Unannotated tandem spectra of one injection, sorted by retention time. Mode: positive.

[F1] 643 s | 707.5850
99.080 11
117.090 14
247.829 15
306.217 11
325.221 14
351.227 10
365.137 100
366.140 21
389.248 14
467.314 11
496.335 12
621.415 14
704.494 20
704.844 14
705.169 18
705.469 13
705.821 19
707.576 90

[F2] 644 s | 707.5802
215.146 14
247.831 13
365.137 90
366.142 13
409.271 18
438.294 14
496.329 11
621.418 11
679.464 14
699.825 11
704.486 15
704.825 24
705.171 17
705.461 25
705.516 17
705.800 12
706.030 12
707.577 100

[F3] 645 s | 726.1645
81.032 6
87.044 15
99.080 9
267.174 7
364.247 5
389.257 6
685.432 15
686.440 10
706.160 8
706.488 12
706.821 7
723.176 12
723.504 15
723.835 14
724.178 14
724.505 11
724.624 6
726.167 100

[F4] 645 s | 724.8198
81.031 12
87.044 9
117.089 7
175.133 10
283.262 7
284.269 10
438.289 5
467.315 9
563.371 6
685.440 16
686.434 7
706.152 8
706.487 6
721.510 7
721.577 8
722.175 5
723.166 15
724.818 100

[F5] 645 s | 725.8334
81.028 3
87.045 6
117.091 6
157.121 3
186.123 3
267.179 3
438.288 3
496.330 3
685.439 9
686.437 3
706.154 3
706.496 4
723.169 11
723.493 10
723.587 3
723.842 15
724.176 13
725.832 100

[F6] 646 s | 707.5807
99.082 3
108.087 3
117.093 3
331.228 3
365.137 37
366.139 13
367.143 3
409.271 4
505.341 4
679.458 3
704.496 5
704.560 3
704.826 6
704.969 3
705.162 6
705.457 9
705.803 5
707.583 100

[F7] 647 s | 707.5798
99.081 2
117.089 3
244.163 3
325.226 3
364.247 3
365.136 53
366.139 17
447.296 2
525.354 3
704.475 5
704.554 3
704.978 3
705.470 8
705.575 3
705.807 14
705.975 3
706.059 3
707.579 100

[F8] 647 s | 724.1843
87.044 97
117.092 42
157.127 47
186.126 48
200.125 46
233.177 43
248.172 57
283.263 100
438.298 49
447.291 56
467.310 42
505.338 50
563.379 44
603.412 42
621.412 50
685.434 98
720.587 49
720.636 52

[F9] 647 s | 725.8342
81.033 2
87.043 3
117.090 4
175.133 4
186.123 4
244.168 2
389.258 2
409.269 3
438.287 3
496.335 2
685.439 4
686.441 3
723.164 3
723.496 5
723.575 3
723.844 9
724.184 10
725.833 100

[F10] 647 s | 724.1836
87.043 59
117.090 35
244.175 26
273.199 32
283.262 100
284.268 38
325.217 33
496.330 27
525.346 27
563.378 27
621.419 47
679.463 38
685.436 82
720.623 32
721.582 31
721.638 30
722.581 27
724.183 76

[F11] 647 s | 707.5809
87.044 2
175.133 2
267.185 3
305.868 2
337.103 2
365.136 28
366.140 11
409.274 2
425.329 2
447.293 2
679.441 2
704.474 5
704.810 3
704.974 3
705.467 9
705.570 2
705.797 8
707.581 100

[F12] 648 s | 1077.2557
200.123 2
621.405 2
737.501 3
795.548 3
796.539 2
813.448 2
1031.194 2
1049.233 2
1053.195 2
1068.099 2
1073.245 6
1073.750 14
1074.257 13
1074.617 2
1074.780 13
1075.267 7
1075.732 39
1077.251 100

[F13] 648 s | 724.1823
87.044 43
117.090 40
233.177 35
273.186 25
283.261 25
305.869 24
325.218 23
438.792 22
467.311 26
496.326 23
679.457 28
685.434 37
686.438 29
720.633 31
721.511 29
721.572 31
721.634 25
724.181 100

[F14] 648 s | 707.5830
175.131 2
243.101 2
337.102 2
365.137 36
366.140 9
367.139 3
371.248 2
505.325 2
704.481 3
704.541 2
704.847 2
704.969 3
705.174 2
705.392 2
705.470 5
705.568 2
705.800 7
707.581 100

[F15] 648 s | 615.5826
87.046 5
99.077 3
137.131 2
203.131 2
219.060 11
307.314 2
308.296 3
337.170 2
515.322 2
573.355 2
611.892 5
612.394 4
612.573 2
613.071 2
613.244 2
613.407 3
613.493 4
615.584 100

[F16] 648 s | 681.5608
337.106 35
338.104 4
365.136 49
366.140 15
367.141 3
401.271 4
402.269 2
678.413 7
679.418 3
681.565 100

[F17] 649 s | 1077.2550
87.044 2
117.094 2
175.134 2
447.302 2
505.353 2
621.421 3
679.442 2
737.502 3
795.576 2
1052.742 2
1053.220 4
1073.242 4
1073.745 2
1074.282 11
1074.774 15
1075.268 5
1075.732 25
1077.254 100

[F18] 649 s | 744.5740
87.044 6
309.279 51
310.285 12
401.227 6
485.310 5
676.587 100
677.593 53
678.593 10
725.499 35
725.836 30
726.174 20
726.491 5
726.529 7
741.497 6
741.570 13
742.501 6
742.578 6
744.577 9

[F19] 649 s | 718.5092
81.031 30
87.043 30
99.082 32
117.090 44
175.133 26
186.124 35
233.178 27
247.827 32
267.179 27
283.262 100
337.109 21
389.249 38
437.274 22
438.292 32
467.319 21
505.340 30
563.375 23
621.427 21

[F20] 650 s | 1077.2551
447.291 2
505.359 2
563.384 3
621.414 2
679.461 3
737.494 2
796.563 3
853.591 1
911.636 2
969.682 2
1069.086 2
1073.239 2
1073.749 3
1074.266 7
1074.771 9
1075.286 6
1075.728 15
1077.252 100

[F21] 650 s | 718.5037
87.046 36
99.082 36
117.092 44
175.133 50
244.165 37
283.263 100
325.219 31
380.250 36
380.754 31
389.259 35
409.771 40
429.283 39
438.294 54
447.296 56
467.310 37
505.329 49
563.389 31
621.419 79

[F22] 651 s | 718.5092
99.081 36
117.090 45
247.831 44
283.264 100
286.862 27
380.251 28
389.252 33
438.787 31
447.291 57
467.305 39
467.810 26
496.333 39
505.330 35
525.365 37
583.389 26
621.427 36
679.471 37
716.537 27

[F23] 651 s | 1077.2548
81.032 2
87.046 3
99.082 2
175.135 4
197.113 2
563.375 3
621.419 2
737.501 2
911.628 3
912.631 2
1073.746 5
1074.226 6
1074.277 7
1074.783 9
1075.171 2
1075.284 8
1075.739 11
1077.251 100

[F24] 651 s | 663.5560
153.131 4
242.281 4
287.700 4
325.207 8
337.103 4
439.230 4
548.388 4
593.395 5
642.109 6
659.534 4
660.534 5
660.612 4
661.464 21
661.539 17
661.732 4
661.811 17
661.940 8
663.555 100

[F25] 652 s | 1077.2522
99.080 3
115.075 2
117.093 2
505.338 2
679.463 2
737.495 2
795.556 2
853.590 2
854.595 1
911.617 2
1073.224 3
1073.748 2
1074.271 14
1074.772 16
1075.280 8
1075.662 3
1075.737 16
1077.252 100

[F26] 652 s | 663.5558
99.077 5
101.069 6
117.091 3
166.133 4
229.134 3
236.094 3
285.947 4
295.854 4
300.201 3
337.110 5
381.272 4
589.379 4
660.524 6
661.456 16
661.535 7
661.785 10
661.941 5
663.558 100

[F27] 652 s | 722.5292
117.090 46
175.134 41
186.123 44
267.175 40
273.186 40
283.262 100
325.217 43
363.914 42
438.287 61
447.291 76
467.309 50
467.811 46
496.327 39
505.336 53
525.351 44
563.378 56
621.421 43
679.459 65

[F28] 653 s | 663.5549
101.069 4
261.171 2
269.246 2
286.854 3
320.140 2
325.197 5
351.205 3
365.131 3
369.247 3
371.251 3
430.294 3
564.607 3
660.468 3
661.457 9
661.570 4
661.788 9
661.965 5
663.554 100

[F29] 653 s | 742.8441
87.043 57
203.113 23
309.277 90
316.201 24
337.103 22
365.133 19
371.922 18
401.220 21
481.826 18
676.589 85
677.576 27
725.500 80
726.170 33
739.492 42
739.609 100
740.511 32
740.607 46
741.158 21

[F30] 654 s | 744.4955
81.029 6
99.082 9
117.091 8
227.755 6
309.280 35
676.589 13
725.494 59
725.830 60
726.161 27
726.504 15
726.822 9
740.579 7
741.525 7
741.619 11
742.203 7
742.519 18
742.850 18
744.497 100

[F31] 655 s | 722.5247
99.081 63
117.091 65
157.122 51
186.125 49
244.166 62
247.831 55
267.177 51
305.869 100
325.218 68
363.916 55
389.250 72
409.267 69
438.286 80
447.294 85
505.328 60
525.352 50
621.423 72
679.461 60

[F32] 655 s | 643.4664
101.070 13
233.076 61
250.028 11
311.727 11
333.209 46
333.333 22
334.206 13
335.346 13
337.104 30
365.132 11
640.410 92
640.543 15
640.621 47
640.913 74
641.422 38
641.551 18
641.620 39
643.469 100

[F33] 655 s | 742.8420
81.036 16
87.044 34
203.133 19
301.287 16
309.280 56
310.276 15
457.293 15
676.585 37
725.502 61
725.835 100
726.169 17
739.026 17
739.496 18
739.564 23
739.600 28
740.588 23
740.629 20
742.846 69

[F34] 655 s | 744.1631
87.044 11
229.144 9
309.280 20
310.281 6
371.240 5
401.231 7
725.496 29
725.832 49
726.166 31
726.499 8
740.594 6
740.635 5
741.180 7
741.521 6
741.570 11
741.995 6
742.509 25
744.165 100

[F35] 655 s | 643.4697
117.093 8
184.071 8
206.989 9
215.084 9
218.206 10
233.074 45
245.072 10
333.205 39
333.328 10
335.348 9
640.413 85
640.617 35
640.912 42
641.413 29
641.540 16
641.613 20
641.923 38
643.475 100

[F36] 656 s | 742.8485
87.044 60
99.081 24
200.120 25
309.281 33
365.146 22
417.243 27
619.409 22
640.447 23
676.583 31
725.495 45
725.837 43
726.170 26
739.494 20
739.552 29
739.598 55
740.577 34
740.629 34
742.843 100

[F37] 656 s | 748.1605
87.043 5
117.091 5
309.279 14
676.581 5
725.500 46
725.832 45
726.169 51
726.501 27
726.835 9
744.164 41
744.495 100
744.828 60
745.169 46
745.414 5
745.499 28
745.575 5
745.836 11
746.651 9

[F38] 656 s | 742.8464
87.043 49
101.075 13
203.130 17
273.191 18
309.279 37
401.217 14
481.310 16
676.580 17
720.463 13
725.498 36
725.830 41
726.165 16
739.554 19
739.588 15
740.600 36
740.865 17
741.177 28
742.845 100

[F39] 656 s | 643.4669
233.079 100
325.198 21
333.199 56
337.102 23
338.108 14
611.893 17
639.550 27
640.351 14
640.410 87
640.531 24
640.628 32
640.906 73
641.423 50
641.561 23
641.619 18
641.910 19
641.962 17
643.468 86

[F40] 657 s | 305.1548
80.946 2
90.974 3
91.055 6
153.808 3
217.046 3
238.948 3
303.148 11
305.157 100

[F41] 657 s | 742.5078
87.044 46
261.167 21
296.188 18
309.278 20
369.226 26
429.284 17
591.367 17
668.310 18
725.501 57
725.822 50
738.506 32
738.759 25
738.981 22
739.620 41
739.818 28
740.591 34
740.843 38
742.511 100

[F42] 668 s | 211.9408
84.960 17
105.035 15
125.982 5
131.972 7
136.935 6
149.055 14
149.937 5
150.065 5
162.009 8
164.902 4
170.915 30
187.953 4
188.927 30
189.924 6
190.962 6
193.931 21
195.174 5
211.939 100

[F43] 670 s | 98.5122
80.973 6
82.980 3
84.007 5
86.008 4
86.909 3
87.004 100
87.103 3
87.937 6
88.950 4
90.948 11
93.001 5
96.009 87
97.009 16

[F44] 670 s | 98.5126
78.000 6
86.007 3
87.005 94
88.005 4
90.948 3
96.009 100
97.009 19

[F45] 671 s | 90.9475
77.998 9
79.002 11
85.005 12
87.004 82
88.004 100
88.026 54
88.983 9
89.001 8

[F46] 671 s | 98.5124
77.998 9
86.006 5
87.004 79
88.005 3
95.010 4
96.009 100
97.009 9

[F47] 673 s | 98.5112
77.895 5
77.998 6
80.974 9
86.008 5
86.955 4
87.004 91
88.001 4
88.967 6
89.002 4
90.948 7
95.013 4
96.009 100
96.119 5
97.011 33

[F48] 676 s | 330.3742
105.035 4
149.059 100
150.065 6
250.879 4
264.865 3
268.891 25
272.872 3
282.886 10
283.892 3
286.909 7
293.879 5
305.362 4
306.879 3
307.885 3
309.852 4
321.913 3
325.354 3

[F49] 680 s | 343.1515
105.033 24
117.893 4
163.075 100
164.078 17
248.898 4
260.861 5
278.847 3
290.122 4
295.863 3
300.885 3
304.347 3
307.359 3
314.370 3
337.882 4
341.271 4

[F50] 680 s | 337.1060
98.984 3
160.922 1
250.883 3
268.891 1
269.838 1
285.891 1
291.858 1
294.823 2
312.835 3
312.880 1
314.878 2
322.828 1
330.847 14
331.825 1
331.846 1
332.850 1
332.889 1
337.105 100

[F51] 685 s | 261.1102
125.089 10
143.108 6
150.985 5
154.942 7
160.945 8
215.022 9
225.052 6
231.882 7
237.896 9
238.894 18
252.924 12
261.112 100

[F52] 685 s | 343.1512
105.033 19
106.039 4
149.059 5
163.076 100
164.080 11
281.896 3
300.882 3

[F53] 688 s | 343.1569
105.032 22
163.075 100
164.079 12
285.271 3

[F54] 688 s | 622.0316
125.997 11
165.026 12
268.007 8
269.937 8
293.945 9
365.112 9
393.969 8
414.001 11
444.739 10
470.692 9
481.691 8
538.886 9
540.012 15
555.669 10
560.989 14
588.695 8
612.665 9
622.027 100

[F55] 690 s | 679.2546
105.036 5
337.105 55
338.113 22
365.136 100
366.145 11
367.143 9
420.771 4
507.857 4
515.043 4
516.922 7
533.766 4
586.863 5
590.847 4
596.180 7
625.367 5
625.585 4
631.818 5
639.688 6

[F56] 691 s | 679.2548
105.037 11
149.064 10
270.028 9
337.111 48
338.105 17
365.139 100
366.141 11
466.997 8
470.333 7
519.403 8
529.674 8
546.826 11
550.703 9
560.721 9
560.843 8
607.102 8
640.102 9
640.287 9

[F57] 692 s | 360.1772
105.034 11
152.049 4
163.075 100
164.081 20
215.020 4
251.889 4
260.843 3
269.850 4
274.344 5
274.857 3
291.868 5
295.889 9
297.853 3
314.873 5
321.366 4
335.400 4
337.889 6
352.864 5

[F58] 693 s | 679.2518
151.109 6
167.022 8
203.068 5
261.110 5
265.251 5
337.052 5
337.101 36
338.107 15
365.138 100
366.134 15
448.796 6
484.992 7
494.750 7
521.506 6
568.666 7
587.840 5
614.644 5
627.748 5

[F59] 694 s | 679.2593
149.058 6
329.097 6
337.107 95
338.100 7
338.127 10
338.876 4
339.109 5
365.137 100
366.110 7
366.138 19
367.144 4
479.936 4
494.271 5
522.280 5
602.204 4
617.787 6
650.028 5
658.868 5

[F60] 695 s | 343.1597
105.034 18
163.076 100
164.080 14

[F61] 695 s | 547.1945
105.031 7
115.952 8
148.835 10
233.054 11
248.884 6
337.105 100
338.105 21
339.116 11
340.297 6
344.842 8
431.957 8
461.748 6
465.945 6
477.984 6
481.757 6
526.910 7
526.992 18
535.370 6

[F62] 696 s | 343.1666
105.034 30
163.076 100
164.078 23
240.013 4
287.052 3

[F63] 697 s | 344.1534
95.052 4
105.033 30
107.037 3
149.059 5
163.075 100
164.076 18
252.893 3
284.035 4
299.111 4
304.356 5
319.863 3
325.813 4

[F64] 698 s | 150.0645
105.033 100
106.044 9
107.051 6
108.045 7
115.063 9
122.024 13
138.066 6
144.974 8
150.064 83

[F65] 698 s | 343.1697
105.033 37
163.075 100
164.080 21
301.991 3

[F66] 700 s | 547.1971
98.989 7
192.978 7
233.078 11
337.026 10
337.104 100
338.114 20
391.312 8
410.822 9
419.822 9
469.055 14
474.235 9
474.377 10
478.833 10
483.651 8
512.117 10
526.986 15
527.499 8
538.504 9

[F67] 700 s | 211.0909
87.045 4
105.030 15
106.038 7
123.042 4
149.060 100
149.189 5
150.041 4
150.061 9
168.091 7
170.896 5
181.960 4
183.028 4
184.926 4
188.927 10
193.124 4
193.153 6
197.013 4
206.940 7

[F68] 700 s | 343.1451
105.033 18
115.150 3
149.064 4
163.075 100
164.080 11
165.086 6
283.031 3

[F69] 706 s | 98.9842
87.004 21
96.008 15
98.984 100

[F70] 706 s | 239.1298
77.034 10
83.088 6
89.059 14
97.100 8
105.035 37
106.035 9
126.962 16
139.965 8
163.011 8
163.075 100
168.990 6
178.950 23
188.925 7
204.051 8
212.033 7
215.938 7
233.916 6
237.147 6

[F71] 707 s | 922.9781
229.923 13
247.932 31
248.917 13
250.911 15
319.933 16
321.930 18
339.939 10
341.936 9
451.946 14
453.948 15
563.963 11
565.963 29
657.972 10
675.977 9
677.976 65
678.978 18
789.990 100
790.990 17

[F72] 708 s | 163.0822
100.990 9
105.033 100
116.974 8
127.978 12
140.033 11

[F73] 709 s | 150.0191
86.992 6
105.033 100
106.037 14
108.963 10
113.967 6
119.988 7
122.012 6
128.016 7
131.999 5
140.032 6
140.955 6
141.954 11
144.960 5
145.980 6
146.029 8
146.969 6

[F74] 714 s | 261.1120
143.005 5
161.097 6
165.131 4
190.969 6
193.905 6
199.062 4
207.025 5
207.114 6
228.028 5
238.952 6
261.110 100

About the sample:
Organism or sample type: Homo sapiens
Instrument: maXis
Study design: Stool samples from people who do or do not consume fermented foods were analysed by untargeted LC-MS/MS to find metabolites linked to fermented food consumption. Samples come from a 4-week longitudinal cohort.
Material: feces
Data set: Danone fermentation study
MassIVE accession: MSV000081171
